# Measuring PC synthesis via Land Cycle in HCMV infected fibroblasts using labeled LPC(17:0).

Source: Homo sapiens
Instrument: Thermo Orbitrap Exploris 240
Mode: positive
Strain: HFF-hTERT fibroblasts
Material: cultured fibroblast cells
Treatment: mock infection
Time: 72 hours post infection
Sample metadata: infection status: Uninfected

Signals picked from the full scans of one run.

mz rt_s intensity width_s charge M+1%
530.3216 306 1.1e5 7 - -
613.1822 306 1.1e5 6 - -
774.5941 306 1.0e5 6 - -
534.5046 306 9.1e4 8 - -
572.4367 306 8.5e4 19 - -
579.4265 306 7.4e4 6 - -
818.6201 306 5.8e4 4 - -
212.2010 306 5.5e4 11 - -
700.4543 307 1.5e5 7 - -
508.3396 307 1.2e5 11 - -
526.3770 307 1.1e5 8 - -
355.3402 307 7.4e4 6 - -
578.4051 307 7.3e4 5 - -
398.3349 307 7.1e4 9 - -
367.3207 307 6.3e4 8 - -
752.5626 307 6.0e4 6 - -
482.3240 307 6.2e5 8 1 26
326.3053 307 2.0e5 8 - -
526.2879 307 1.7e5 7 - -
496.4208 307 1.6e5 9 - -
376.3188 307 1.4e5 8 1 31
455.4569 307 1.2e5 7 - -
452.3947 307 9.5e4 13 - -
499.2665 307 6.1e4 4 - -
469.2195 307 6.1e4 9 - -
504.3061 308 3.5e5 8 1 29
730.5677 308 9.5e4 6 - -
327.3088 308 7.7e4 5 - -
353.3411 308 5.6e4 3 - -
537.4031 308 5.4e4 9 - -
525.3743 309 5.3e5 9 - -
354.3366 309 3.1e5 8 - -
370.3033 309 2.8e5 12 - -
336.3261 309 2.5e5 8 - -
703.4742 309 8.2e4 6 - -
636.4233 309 7.0e4 12 - -
558.4173 309 6.3e4 9 - -
608.5225 309 1.3e5 4 1 33
269.2667 309 1.0e5 9 - -
221.2265 309 5.2e4 5 - -
423.2693 310 1.5e5 9 - -
400.2482 310 8.3e4 8 - -
437.2185 310 8.0e4 7 - -
490.2281 310 5.7e4 25 - -
781.5835 310 5.4e4 4 2 122
550.2174 310 5.4e4 12 - -
374.3071 310 5.9e5 8 1 16
379.2625 310 4.6e5 8 1 24
680.4500 310 3.2e5 6 1 34
257.2477 310 2.7e5 8 1 22
239.2369 310 2.0e5 8 1 18
600.5198 310 1.9e5 4 1 37
397.3313 310 1.9e5 15 - -
357.2805 310 1.8e5 8 1 23
373.3108 310 1.6e5 6 - -
458.4009 310 1.5e5 7 - -
432.4048 310 1.5e5 8 1 44
348.3109 310 1.4e5 8 - -
560.3345 310 1.2e5 7 1 35
752.5075 310 1.0e5 7 1 46
770.6668 310 1.0e5 4 - -
682.4656 310 9.8e4 10 - -
416.3540 310 7.6e4 7 - -
505.2061 310 7.5e4 6 - -
582.3164 310 7.0e4 4 - -
421.2537 310 6.9e4 6 - -
537.5353 310 5.8e4 7 - -
683.5432 311 2.7e5 6 1 45
550.3867 311 1.7e5 11 - -
397.2733 311 1.4e5 8 1 32
686.5412 311 1.2e5 5 1 46
378.2664 311 1.2e5 8 - -
702.4705 311 1.2e5 14 - -
400.1813 311 1.1e5 23 - -
421.3095 311 9.1e4 8 - -
572.4884 311 9.0e4 9 - -
388.3229 311 8.4e4 8 - -
415.2367 312 1.5e5 8 1 25
341.2686 312 6.6e4 20 - -
393.2783 312 6.6e4 8 - -
483.2243 312 6.5e4 8 - -
467.3520 312 5.6e4 5 - -
709.5397 312 5.3e4 8 - -
422.2732 312 8.5e4 8 - -
285.2213 312 6.1e4 8 - -
401.2444 313 3.1e5 8 1 21
642.5151 313 1.2e5 6 1 36
247.2420 313 6.6e4 9 - -
347.3156 314 1.0e5 8 1 28
704.4862 314 3.9e5 10 1 44
273.0910 314 2.4e5 11 1 23
423.3945 314 1.8e5 8 - -
537.1656 314 8.4e4 34 - -
551.3899 314 6.8e4 10 - -
908.2584 314 5.1e4 3 - -
304.2611 315 2.2e5 8 1 16
525.5353 315 6.7e4 7 - -
456.4047 315 5.6e4 9 - -
598.4889 315 1.4e5 5 1 45
437.4102 316 1.1e5 8 1 30
708.4810 316 8.5e4 8 1 38
557.5253 316 8.3e4 13 - -
652.4993 316 7.2e4 6 - -
365.2323 316 5.9e4 6 - -
696.5248 316 5.5e4 6 - -
424.3979 316 5.5e4 10 - -
839.6250 316 5.2e4 4 2 62
438.3941 317 3.7e5 8 1 32
292.2611 317 3.5e5 8 1 14
478.3872 317 2.1e5 11 1 35
706.4658 317 2.0e5 6 1 43
703.5385 317 1.1e5 9 1 37
555.4663 317 6.5e4 6 - -
395.3634 317 6.0e4 9 - -
461.2874 317 1.2e5 6 - -
714.4705 317 6.3e4 9 1 48
534.3553 317 5.7e4 8 1 40
303.2894 319 5.3e5 6 1 20
374.2903 319 1.5e5 6 1 21
554.4625 319 1.3e5 6 - -
439.3055 319 1.3e5 7 - -
479.2979 319 7.2e4 9 - -
568.3633 319 6.1e4 16 - -
696.4813 319 4.6e5 6 1 43
678.4708 319 4.5e5 8 1 36
391.3419 319 2.5e5 6 1 24
343.1693 319 1.5e5 9 - -
510.4365 319 1.2e5 5 1 29
608.4730 319 1.2e5 4 1 27
502.3527 319 7.8e4 8 1 34
439.3198 319 6.6e4 7 - -
725.5212 319 6.4e4 5 2 79
492.4622 319 6.0e4 6 - -
664.4550 320 1.8e5 11 1 41
690.4707 320 1.5e5 13 1 44
303.2319 320 9.7e4 6 - -
577.4476 320 5.6e4 6 2 84
295.2743 320 5.2e4 9 - -
413.3238 321 5.6e5 6 1 29
379.2819 321 7.7e4 9 - -
703.5082 321 6.2e4 6 2 93
636.4240 321 6.0e4 7 - -
281.2450 321 1.0e5 6 - -
564.4466 321 8.5e4 5 - -
408.3684 321 8.0e4 8 - -
265.2526 322 1.7e5 18 - -
681.4947 322 7.1e4 5 2 76
659.4816 322 1.4e5 5 2 62
602.3902 322 6.5e4 6 1 34
722.4971 323 2.9e5 8 1 44
283.2632 323 1.5e5 18 - -
466.3291 323 9.3e4 7 1 28
622.5157 323 8.1e4 20 1 47
409.3794 324 1.2e5 8 1 30
637.4683 324 1.1e5 6 2 84
383.3134 324 1.0e5 8 1 26
378.3091 325 8.8e4 6 - -
606.4687 325 6.8e4 6 2 61
520.4208 325 6.1e4 6 - -
367.2820 326 2.5e5 7 1 29
467.3518 326 1.6e5 6 1 39
615.4555 326 1.5e5 5 2 55
327.2895 326 1.3e5 7 1 31
660.3592 326 1.1e5 6 1 41
356.3271 326 7.1e4 7 - -
453.3363 326 6.5e4 7 1 41
372.3473 326 1.4e5 8 - -
311.2945 326 8.0e4 8 - -
495.3832 327 1.5e5 5 1 40
439.3394 327 1.5e5 6 1 31
345.3000 327 1.1e5 6 - -
378.3579 327 8.3e4 7 1 27
423.3947 327 2.9e5 6 1 28
398.3629 327 2.8e5 27 1 25
419.2364 327 2.3e5 6 1 34
593.4421 327 1.4e5 5 2 55
571.4292 328 1.4e5 6 2 58
298.3104 328 1.3e5 6 1 20
452.4097 328 1.2e5 8 1 29
635.4884 328 7.0e4 6 2 107
534.4729 329 9.1e4 6 1 35
651.5674 329 5.2e4 8 1 49
415.3418 329 4.1e5 5 1 24
450.3789 329 1.8e5 5 1 23
693.6142 329 9.9e4 8 - -
432.3684 329 9.6e4 6 - -
554.4415 329 8.8e4 5 - -
433.3524 329 6.9e4 5 - -
481.3306 329 5.8e4 4 - -
441.3365 329 5.6e4 7 - -
497.2851 329 5.5e4 6 - -
285.2792 329 5.4e4 6 - -
475.3033 330 1.6e5 6 1 38
379.2479 330 9.3e4 5 - -
549.4158 331 1.1e5 5 2 55
437.4102 331 5.5e5 5 1 31
296.2949 331 1.6e5 7 1 24
453.3210 331 1.4e5 8 1 37
664.5103 331 9.1e4 4 - -
721.5211 331 8.5e4 6 - -
971.5567 331 7.3e4 5 1 67
570.5567 331 7.0e4 4 - -
527.9043 331 6.7e4 4 - -
706.5017 331 5.9e4 10 - -
696.4317 332 4.0e5 3 1 40
535.2537 332 2.7e5 5 1 34
309.2787 332 2.6e5 8 1 27
668.4005 332 1.5e5 3 1 30
487.4468 332 1.4e5 6 - -
274.9824 332 1.1e5 5 - -
264.9980 332 6.8e4 4 - -
479.1911 332 6.5e4 3 - -
536.4284 332 5.6e4 8 - -
520.4363 332 5.5e4 8 - -
496.4360 332 5.4e4 10 - -
317.3050 333 1.8e5 6 - -
337.2715 333 9.2e4 8 - -
505.3896 333 6.5e4 4 - -
550.4828 333 5.3e4 4 - -
339.2869 333 5.7e5 5 1 19
454.3890 333 2.7e5 4 - -
631.3088 333 2.0e5 6 1 35
493.3136 333 1.4e5 6 - -
315.2316 333 7.5e4 6 - -
732.5170 333 7.2e4 11 - -
725.5156 333 6.5e4 5 - -
388.3424 333 6.3e4 4 - -
656.4051 333 5.7e4 4 - -
397.2925 334 3.6e5 6 1 32
692.4861 334 2.9e5 6 1 55
476.4308 334 1.6e5 7 1 36
539.5508 334 1.6e5 6 - -
441.2983 334 1.3e5 5 - -
226.2529 334 1.0e5 8 - -
417.3364 334 1.0e5 9 - -
327.1743 334 1.0e5 4 - -
708.5173 334 9.4e4 4 - -
555.5093 334 8.9e4 4 - -
536.3707 334 6.4e4 7 - -
589.5639 334 3.3e5 5 1 48
385.4152 334 2.9e5 6 - -
363.2517 334 2.3e5 9 - -
442.3890 334 1.7e5 5 - -
392.3371 334 1.1e5 4 - -
694.0325 334 1.1e5 4 - -
368.2471 334 9.1e4 7 - -
835.2395 334 8.6e4 4 - -
374.3265 334 7.3e4 5 - -
612.5201 334 5.2e4 6 - -
437.3238 334 5.2e4 9 - -
342.3368 335 1.8e5 7 1 29
530.4205 335 1.0e5 9 1 45
552.4024 335 8.3e4 4 - -
907.2606 335 7.6e4 5 - -
499.1567 335 6.3e4 3 - -
212.2009 335 6.1e4 6 - -
462.1458 335 5.9e4 6 - -
497.3816 335 5.7e4 5 - -
431.1690 336 1.9e5 4 - -
363.1817 336 1.3e5 3 - -
483.3468 336 9.8e4 25 - -
228.2321 336 9.6e4 4 - -
419.3731 336 9.1e4 6 - -
214.2164 336 8.3e4 4 - -
355.2518 336 2.2e5 5 - -
295.1945 336 1.2e5 3 - -
386.4186 336 1.1e5 6 - -
551.4340 336 1.1e5 3 - -
694.4991 336 8.8e4 7 - -
664.5850 337 6.1e5 4 1 46
368.4251 337 3.3e5 8 - -
559.4760 337 1.1e5 6 - -
760.5476 337 1.0e5 5 - -
436.3991 337 1.0e5 5 - -
313.2047 337 1.0e5 4 - -
616.4623 337 7.8e4 16 - -
642.6029 338 2.7e5 5 - -
485.4360 338 2.5e5 6 - -
531.4444 338 2.3e5 6 - -
613.3944 338 1.8e5 4 - -
799.7220 338 1.6e5 6 - -
539.3210 338 1.5e5 4 - -
642.5661 338 1.3e5 4 - -
517.2891 338 1.0e5 8 - -
615.5390 338 1.0e5 4 - -
471.2138 338 1.0e5 13 - -
354.3367 338 9.3e4 6 - -
274.2739 338 8.1e4 6 - -
484.3843 338 6.9e4 13 - -
365.3026 338 5.0e5 5 1 28
449.2849 338 4.8e5 6 1 22
764.6059 338 4.4e5 5 - -
714.6236 338 3.5e5 5 1 66
421.3094 338 3.5e5 5 - -
768.6329 338 3.4e5 4 - -
1072.6773 338 3.3e5 5 1 61
653.5027 338 2.8e5 4 - -
791.5987 338 2.7e5 4 - -
809.6103 338 2.7e5 6 - -
630.4209 338 2.5e5 4 - -
327.3257 338 1.9e5 6 - -
418.3524 338 1.8e5 6 - -
805.6152 338 1.5e5 4 - -
714.5147 338 1.5e5 6 - -
419.2620 338 1.4e5 11 - -
732.5530 338 1.2e5 11 - -
439.2564 338 1.2e5 6 - -
251.1642 338 9.5e4 7 - -
479.3199 338 8.9e4 13 - -
773.5875 339 6.1e5 4 1 38
769.6468 339 5.7e5 4 1 49
784.6831 339 5.7e5 5 1 53
450.3043 339 4.1e5 6 - -
707.6006 339 3.3e5 4 1 51
767.6362 339 3.2e5 5 - -
718.5017 339 3.1e5 6 1 47
993.5394 339 3.0e5 4 1 61
343.3207 339 2.9e5 6 1 27
449.3406 339 2.7e5 7 1 40
399.3273 339 2.2e5 5 - -
734.5327 339 2.1e5 9 - -
1080.9190 339 2.0e5 4 1 76
511.2551 339 2.0e5 6 - -
783.6864 339 1.9e5 4 - -
721.5205 339 1.6e5 8 - -
744.5164 339 1.4e5 9 - -
725.6094 339 1.3e5 3 - -
797.5660 339 1.2e5 4 - -
728.6393 339 1.2e5 3 - -
812.5860 339 1.2e5 6 - -
713.6262 339 1.1e5 4 - -
1108.9317 339 3.2e5 4 1 92
384.3156 339 3.1e5 5 - -
423.2140 339 2.8e5 9 - -
783.6131 339 2.5e5 5 1 54
971.5567 339 2.4e5 4 - -
798.6984 339 2.2e5 4 - -
750.5280 339 2.2e5 7 - -
578.4179 339 2.0e5 5 - -
1107.9336 339 1.8e5 4 - -
466.2583 339 1.7e5 8 - -
735.5364 339 1.7e5 6 - -
688.4988 339 1.6e5 4 - -
763.5635 339 1.6e5 4 - -
429.3187 339 1.6e5 6 - -
852.7276 339 1.5e5 4 - -
688.1992 339 1.3e5 9 - -
466.4256 339 1.3e5 9 - -
420.3480 339 1.3e5 6 - -
466.2742 339 1.2e5 6 - -
384.3267 339 1.2e5 6 - -
824.7142 339 9.7e4 4 - -
397.2716 340 5.4e5 6 1 31
769.5738 340 5.3e5 5 1 40
249.2576 340 3.6e5 6 - -
446.3450 340 3.5e5 6 1 45
801.5764 340 3.4e5 4 - -
443.3892 340 3.3e5 4 - -
446.4202 340 3.2e5 5 - -
415.3576 340 3.1e5 6 - -
424.3083 340 2.8e5 6 - -
418.3891 340 2.4e5 5 - -
469.3115 340 2.3e5 6 - -
299.2944 340 2.2e5 4 - -
1065.7074 340 2.0e5 3 - -
719.5786 340 2.0e5 4 - -
813.5821 340 1.9e5 3 - -
468.3151 340 1.8e5 5 - -
722.5538 340 1.6e5 4 - -
423.3081 340 1.6e5 6 - -
762.5276 340 1.5e5 8 - -
489.3186 340 1.5e5 6 - -
721.4907 340 1.4e5 4 - -
528.4104 340 1.3e5 9 - -
504.4430 340 1.3e5 6 - -
807.5936 340 1.2e5 4 - -
311.1796 340 1.2e5 10 - -
792.6025 340 1.2e5 4 - -
626.2341 340 1.2e5 24 - -
502.4463 340 1.1e5 6 - -
851.7293 340 1.1e5 4 - -
465.4409 340 9.9e4 4 - -
221.1173 340 8.0e4 4 - -
453.2245 340 7.6e4 7 - -
310.3105 341 4.0e5 6 1 17
720.5171 341 3.5e5 8 - -
744.4893 341 3.4e5 4 1 48
428.2795 341 2.6e5 6 - -
465.2499 341 2.6e5 6 - -
404.3449 341 2.3e5 4 - -
500.4479 341 2.2e5 6 - -
758.5041 341 2.1e5 4 - -
502.3526 341 1.7e5 7 - -
724.5127 341 1.5e5 11 - -
517.2725 341 1.5e5 6 - -
445.3489 341 1.5e5 6 - -
625.2369 341 1.5e5 23 - -
419.3520 341 1.1e5 3 - -
429.0885 341 1.0e5 13 - -
546.4355 341 9.0e4 4 - -
